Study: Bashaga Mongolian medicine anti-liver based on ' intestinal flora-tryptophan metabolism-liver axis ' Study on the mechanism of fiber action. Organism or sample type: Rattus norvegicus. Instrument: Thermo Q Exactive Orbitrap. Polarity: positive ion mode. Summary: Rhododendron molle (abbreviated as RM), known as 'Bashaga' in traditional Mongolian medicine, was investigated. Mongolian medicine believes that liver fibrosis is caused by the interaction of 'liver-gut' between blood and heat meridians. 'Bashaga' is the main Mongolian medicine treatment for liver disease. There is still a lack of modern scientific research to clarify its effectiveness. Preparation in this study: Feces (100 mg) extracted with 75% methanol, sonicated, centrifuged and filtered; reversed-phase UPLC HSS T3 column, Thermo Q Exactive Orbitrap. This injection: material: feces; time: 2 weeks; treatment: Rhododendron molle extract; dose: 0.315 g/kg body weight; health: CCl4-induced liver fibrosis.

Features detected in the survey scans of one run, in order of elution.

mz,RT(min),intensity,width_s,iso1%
296.295,11.54,9.3e5,6,-
545.402,11.54,8.9e5,11,-
621.414,11.54,6.4e5,9,-
427.320,11.54,5.1e5,13,-
656.451,11.54,4.6e5,11,-
461.325,11.54,4.0e5,28,-
556.311,11.54,3.1e5,94,-
381.351,11.54,2.8e5,17,-
159.117,11.54,2.7e5,13,-
393.315,11.54,2.4e5,13,-
564.535,11.54,2.3e5,17,-
543.292,11.54,2.2e5,19,-
125.090,11.54,2.1e5,24,-
371.101,11.58,1.5e6,9,-
457.350,11.58,9.2e5,17,-
413.324,11.58,7.4e5,11,-
485.324,11.58,5.5e5,11,-
497.323,11.58,4.6e5,17,-
467.314,11.58,2.3e5,9,-
203.179,11.62,1.9e6,9,-
177.164,11.62,1.8e6,9,-
645.470,11.62,1.7e6,15,49
229.195,11.62,1.6e6,9,-
193.159,11.62,1.6e6,11,-
422.361,11.62,1.5e6,6,-
315.268,11.62,1.4e6,9,-
191.179,11.62,1.1e6,11,-
578.511,11.62,1.1e6,13,48
175.148,11.62,1.1e6,11,-
215.179,11.62,8.9e5,9,-
233.190,11.62,8.8e5,9,-
110.522,11.62,8.2e5,26,-
133.101,11.62,7.6e5,11,-
231.211,11.62,7.5e5,11,-
201.164,11.62,7.2e5,13,-
163.148,11.62,7.1e5,13,-
257.226,11.62,7.0e5,11,-
205.195,11.62,6.8e5,11,-
245.226,11.62,6.6e5,9,-
247.205,11.62,6.4e5,9,-
643.454,11.62,5.9e5,15,-
408.368,11.62,5.8e5,11,-
147.117,11.62,5.8e5,11,-
109.102,11.62,5.7e5,13,-
369.297,11.62,5.5e5,9,-
161.132,11.62,5.5e5,13,-
567.513,11.62,4.2e5,15,-
243.211,11.62,4.0e5,11,-
297.257,11.62,4.0e5,9,-
611.428,11.62,3.9e5,17,-
301.253,11.62,3.6e5,17,-
119.086,11.62,3.6e5,13,-
529.341,11.62,3.6e5,32,-
324.201,11.62,3.6e5,24,-
513.419,11.62,3.4e5,15,-
271.242,11.62,3.3e5,17,-
261.221,11.62,3.1e5,11,-
333.278,11.62,2.7e5,11,-
173.133,11.62,2.6e5,13,-
558.384,11.62,2.3e5,51,-
465.334,11.62,2.2e5,17,-
228.196,11.62,2.0e5,19,-
587.428,11.62,1.8e5,21,-
430.331,11.65,2.0e6,9,25
613.443,11.65,2.0e6,15,-
677.498,11.65,1.0e6,8,35
452.362,11.65,7.6e5,9,-
371.240,11.65,5.6e5,13,-
454.337,11.65,5.3e5,54,-
395.331,11.65,5.2e5,21,-
484.275,11.65,4.0e5,126,-
801.441,11.65,4.0e5,9,-
631.454,11.65,3.7e5,23,-
445.277,11.65,3.6e5,13,-
465.165,11.65,2.9e5,41,-
693.475,11.65,2.7e5,36,-
200.215,11.65,2.7e5,30,-
717.395,11.65,2.2e5,15,-
568.566,11.65,2.1e5,15,-
200.220,11.65,1.7e5,21,-
556.530,11.69,1.1e6,19,45
395.220,11.69,7.0e5,13,-
397.349,11.69,6.3e5,23,-
205.122,11.69,3.9e5,8,-
247.167,11.69,3.1e5,54,-
417.244,11.69,2.3e5,17,-
200.313,11.69,2.0e5,64,-
354.336,11.72,1.7e6,9,-
513.337,11.72,9.4e5,30,-
647.484,11.72,7.8e5,13,46
336.326,11.72,4.1e5,6,-
514.322,11.72,2.0e5,32,-
295.226,11.72,1.9e5,30,-
457.254,11.72,1.8e5,19,-
130.151,11.76,2.0e5,54,-
421.367,11.79,1.9e6,9,29
270.331,11.79,1.9e5,30,-
425.378,11.83,1.6e6,9,31
340.284,11.83,1.5e6,15,-
419.352,11.83,1.3e6,6,-
384.347,11.83,1.1e6,19,-
515.353,11.83,9.7e5,11,34
614.446,11.83,9.7e5,15,-
443.388,11.83,8.8e5,13,-
526.519,11.83,6.9e5,26,30
467.350,11.83,6.5e5,13,-
445.277,11.83,4.7e5,24,-
644.457,11.83,3.9e5,17,-
670.363,11.83,2.7e5,43,-
200.256,11.83,2.6e5,26,-
599.411,11.83,2.4e5,21,-
502.358,11.83,2.0e5,19,-
612.322,11.83,2.0e5,36,-
313.252,11.87,2.4e6,9,24
391.335,11.87,1.9e6,6,-
219.174,11.87,1.8e6,11,-
469.328,11.87,1.8e6,11,29
259.205,11.87,1.6e6,9,-
413.341,11.87,1.6e6,15,38
177.164,11.87,1.5e6,11,-
587.409,11.87,1.4e6,15,40
175.148,11.87,1.2e6,9,-
548.501,11.87,1.1e6,11,-
215.179,11.87,1.1e6,9,-
721.576,11.87,1.0e6,13,38
573.412,11.87,9.4e5,15,33
193.159,11.87,9.2e5,9,-
597.448,11.87,8.6e5,9,-
589.313,11.87,8.3e5,6,-
203.179,11.87,7.5e5,13,-
679.547,11.87,7.5e5,17,-
723.537,11.87,7.1e5,17,-
584.358,11.87,7.0e5,8,-
163.148,11.87,6.5e5,11,-
187.148,11.87,5.4e5,9,-
227.179,11.87,5.3e5,11,-
595.432,11.87,4.8e5,32,-
689.494,11.87,4.5e5,11,-
423.324,11.87,4.2e5,9,-
576.495,11.87,4.2e5,9,-
357.279,11.87,4.1e5,11,-
641.437,11.87,4.1e5,15,-
661.464,11.87,4.1e5,9,-
119.086,11.87,3.5e5,13,-
421.194,11.87,2.8e5,11,-
605.313,11.87,2.8e5,13,-
640.516,11.87,2.6e5,15,-
557.456,11.87,2.5e5,19,-
601.444,11.87,2.3e5,23,-
311.185,11.87,2.3e5,32,-
429.337,11.90,1.4e6,11,-
455.314,11.90,4.6e5,8,-
174.128,11.90,2.2e5,96,-
439.357,11.94,1.3e6,13,36
627.460,11.94,8.5e5,32,48
435.323,11.94,4.1e5,17,-
399.271,11.94,3.8e5,15,-
675.480,11.94,3.4e5,11,-
625.443,11.94,2.8e5,26,-
655.525,11.94,2.6e5,13,-
197.081,11.94,2.6e5,13,-
385.256,11.94,2.4e5,32,-
125.071,11.94,1.8e5,34,-
545.322,11.94,1.7e5,15,-
431.352,11.97,1.2e6,15,-
457.330,11.97,6.8e5,8,-
380.209,11.97,6.4e5,17,-
593.477,11.97,5.6e5,26,-
462.462,11.97,4.9e5,15,-
243.084,11.97,3.7e5,47,-
570.545,11.97,2.7e5,9,-
587.466,11.97,2.7e5,41,-
699.594,11.97,2.5e5,19,-
382.204,11.97,2.5e5,15,-
462.210,11.97,1.8e5,15,-
426.233,11.97,1.8e5,26,-
293.247,12.01,1.4e6,9,-
455.350,12.01,4.9e5,26,33
575.334,12.01,2.1e5,9,-
397.310,12.04,2.7e5,11,-
383.331,12.08,5.5e5,26,24
110.522,12.08,5.3e5,9,-
381.352,12.08,4.1e5,13,-
439.320,12.08,3.7e5,15,-
281.248,12.08,2.9e5,9,-
869.631,12.08,2.7e5,32,-
291.232,12.08,2.3e5,11,-
868.642,12.08,2.3e5,13,-
728.406,12.08,2.1e5,11,-
187.127,12.08,2.0e5,21,-
499.340,12.11,1.4e6,9,-
369.351,12.11,9.3e5,13,-
425.341,12.11,9.1e5,11,33
441.336,12.11,7.1e5,11,-
501.355,12.11,7.0e5,36,-
475.341,12.11,4.3e5,6,-
577.482,12.11,3.4e5,19,-
777.575,12.11,3.4e5,15,-
481.328,12.11,2.8e5,19,-
573.316,12.11,2.8e5,15,-
